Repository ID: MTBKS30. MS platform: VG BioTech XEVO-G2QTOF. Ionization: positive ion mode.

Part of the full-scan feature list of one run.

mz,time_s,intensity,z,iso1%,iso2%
148.062,538,1.5e2,-,-,-
226.179,538,2.4e2,-,-,-
141.984,538,2.0e2,-,-,-
190.958,538,1.8e2,-,-,-
176.090,539,1.9e2,-,-,-
147.933,539,1.4e2,-,-,-
158.003,539,3.0e2,-,-,-
281.251,539,2.0e2,-,-,-
141.980,539,2.1e2,-,-,-
190.951,539,1.5e2,-,-,-
169.084,540,2.9e2,-,-,-
112.518,540,2.8e2,-,-,-
188.955,540,1.7e2,-,-,-
158.964,540,1.7e2,-,-,-
149.933,540,1.4e2,-,-,-
184.983,540,5.8e2,-,-,-
94.044,540,2.6e2,-,-,-
140.995,540,2.2e2,-,-,-
381.079,540,1.3e2,-,-,-
498.315,541,2.2e2,-,-,-
156.988,541,1.8e2,-,-,-
171.146,543,3.0e2,-,-,-
267.172,543,2.6e2,-,-,-
297.238,543,2.3e2,-,-,-
188.952,543,1.4e2,-,-,-
297.244,543,2.2e2,-,-,-
226.176,543,1.9e2,-,-,-
225.168,544,2.5e2,-,-,-
190.953,544,1.7e2,-,-,-
223.991,544,1.4e2,-,-,-
284.329,544,5.2e2,-,-,-
113.017,544,3.1e2,-,-,-
91.503,544,2.5e2,-,-,-
182.963,544,1.6e2,-,-,-
188.957,545,1.3e2,-,-,-
279.233,545,2.3e2,-,-,-
158.960,545,2.0e2,-,-,-
186.977,546,1.8e2,-,-,-
337.266,546,2.4e2,-,-,-
279.228,546,2.9e2,-,-,-
163.038,546,2.2e2,-,-,-
148.062,546,1.9e2,-,-,-
337.276,547,2.9e2,-,-,-
288.632,547,1.6e2,-,-,-
227.204,547,1.4e2,-,-,-
184.987,547,5.5e2,-,-,-
131.533,547,2.2e2,-,-,-
158.957,547,1.7e2,-,-,-
160.096,547,1.6e2,-,-,-
452.230,547,1.4e2,-,-,-
186.984,548,1.6e2,-,-,-
412.207,548,1.7e2,-,-,-
130.047,548,1.6e2,-,-,-
130.051,549,1.9e2,-,-,-
452.240,549,1.8e2,-,-,-
113.019,549,1.8e2,-,-,-
639.243,549,1.6e2,-,-,-
195.996,549,1.6e2,-,-,-
284.907,549,1.3e2,-,-,-
147.931,550,2.2e2,-,-,-
91.500,550,1.5e2,-,-,-
537.308,550,1.4e2,-,-,-
497.310,552,7.9e2,-,-,-
533.344,552,2.6e2,-,-,-
309.204,552,1.9e2,-,-,-
153.126,552,1.4e2,-,-,-
335.257,553,8.0e2,-,-,-
532.348,553,5.8e2,-,-,-
497.321,553,3.3e2,-,-,-
243.211,553,2.8e2,-,-,-
169.086,553,2.6e2,-,-,-
279.234,553,3.7e2,-,-,-
555.287,553,1.4e2,-,-,-
277.140,553,1.3e2,-,-,-
110.017,553,1.6e2,-,-,-
279.230,554,3.2e2,-,-,-
498.308,554,1.7e2,-,-,-
286.630,554,1.4e2,-,-,-
309.200,554,1.3e2,-,-,-
163.038,554,3.1e2,-,-,-
532.327,554,1.9e2,-,-,-
130.048,554,1.7e2,-,-,-
158.963,555,2.4e2,-,-,-
156.987,555,2.1e2,-,-,-
182.964,555,1.3e2,-,-,-
128.107,556,2.4e2,-,-,-
157.999,556,2.0e2,-,-,-
281.242,556,1.5e2,-,-,-
160.096,556,1.4e2,-,-,-
641.303,556,1.4e2,-,-,-
555.294,556,1.4e2,-,-,-
478.299,556,3.6e2,-,-,-
147.927,557,1.4e2,-,-,-
241.219,557,1.8e2,-,-,-
176.091,557,1.7e2,-,-,-
169.979,557,1.5e2,-,-,-
608.283,557,1.6e2,-,-,-
142.122,557,4.4e2,-,-,-
521.336,557,2.0e2,-,-,-
147.931,557,1.7e2,-,-,-
226.182,557,1.3e2,-,-,-
110.020,558,2.8e2,-,-,-
225.168,558,2.1e2,-,-,-
297.238,558,1.9e2,-,-,-
121.062,558,1.8e2,-,-,-
354.275,558,1.5e2,-,-,-
113.018,558,1.9e2,-,-,-
284.913,558,1.4e2,-,-,-
479.300,558,1.4e2,-,-,-
141.983,559,2.0e2,-,-,-
326.377,559,3.2e2,-,-,-
151.035,559,1.7e2,-,-,-
148.059,559,1.5e2,-,-,-
140.996,559,1.9e2,-,-,-
112.517,559,2.4e2,-,-,-
169.085,559,2.1e2,-,-,-
184.982,560,6.1e2,-,-,-
140.992,560,2.5e2,-,-,-
188.958,560,2.3e2,-,-,-
139.992,560,1.8e2,-,-,-
131.533,561,2.3e2,-,-,-
255.228,561,1.5e2,-,-,-
156.986,561,1.4e2,-,-,-
326.384,562,2.4e2,-,-,-
160.097,562,1.4e2,-,-,-
141.986,562,1.9e2,-,-,-
226.178,563,1.5e2,-,-,-
353.266,563,2.4e2,-,-,-
163.039,563,2.4e2,-,-,-
295.230,563,1.7e2,-,-,-
251.137,563,1.5e2,-,-,-
147.930,563,2.0e2,-,-,-
555.291,563,1.7e2,-,-,-
90.510,564,3.2e2,-,-,-
94.046,564,2.0e2,-,-,-
149.932,564,1.5e2,-,-,-
99.512,564,1.4e2,-,-,-
113.015,564,3.2e2,-,-,-
186.985,564,2.5e2,-,-,-
223.987,564,2.0e2,-,-,-
279.233,564,1.9e2,-,-,-
624.266,564,1.5e2,-,-,-
188.953,564,1.3e2,-,-,-
91.502,565,2.5e2,-,-,-
151.035,565,1.4e2,-,-,-
140.996,565,2.6e2,-,-,-
158.002,565,2.2e2,-,-,-
653.256,565,3.5e2,-,-,-
281.245,565,2.4e2,-,-,-
158.115,565,1.3e2,-,-,-
110.020,565,3.0e2,-,-,-
141.981,565,2.2e2,-,-,-
91.506,565,1.9e2,-,-,-
623.266,565,1.3e2,-,-,-
182.964,566,2.0e2,-,-,-
176.091,566,1.9e2,-,-,-
113.017,566,3.0e2,-,-,-
163.041,566,3.0e2,-,-,-
112.519,566,3.5e2,-,-,-
279.226,566,2.3e2,-,-,-
654.276,566,1.9e2,-,-,-
331.283,567,1.6e2,-,-,-
555.291,567,1.3e2,-,-,-
163.037,567,2.6e2,-,-,-
653.279,567,2.1e2,-,-,-
297.240,567,1.6e2,-,-,-
113.101,567,1.4e2,-,-,-
101.069,567,1.3e2,-,-,-
653.244,567,1.5e2,1,39,-
169.084,568,2.3e2,-,-,-
225.167,568,2.0e2,-,-,-
147.931,568,1.8e2,-,-,-
110.016,568,1.7e2,-,-,-
85.077,568,1.5e2,-,-,-
113.015,568,2.4e2,-,-,-
156.990,568,1.8e2,-,-,-
149.929,568,1.4e2,-,-,-
90.508,569,3.8e2,-,-,-
689.225,569,1.9e2,-,-,-
184.983,569,5.6e2,-,-,-
158.003,569,2.0e2,-,-,-
158.962,569,2.0e2,-,-,-
147.927,569,1.4e2,-,-,-
91.501,569,2.0e2,-,-,-
140.998,569,1.5e2,-,-,-
655.276,569,1.6e2,-,-,-
177.056,569,1.3e2,-,-,-
255.233,570,1.9e2,-,-,-
701.237,570,1.6e2,-,-,-
186.984,570,2.6e2,-,-,-
279.237,570,2.0e2,-,-,-
281.252,570,2.4e2,-,-,-
111.520,573,4.4e2,-,-,-
653.251,573,2.0e2,-,-,-
652.253,573,1.8e2,-,-,-
148.058,573,1.5e2,-,-,-
227.199,573,1.3e2,-,-,-
281.246,573,2.3e2,-,-,-
140.995,573,1.8e2,-,-,-
156.988,574,2.8e2,-,-,-
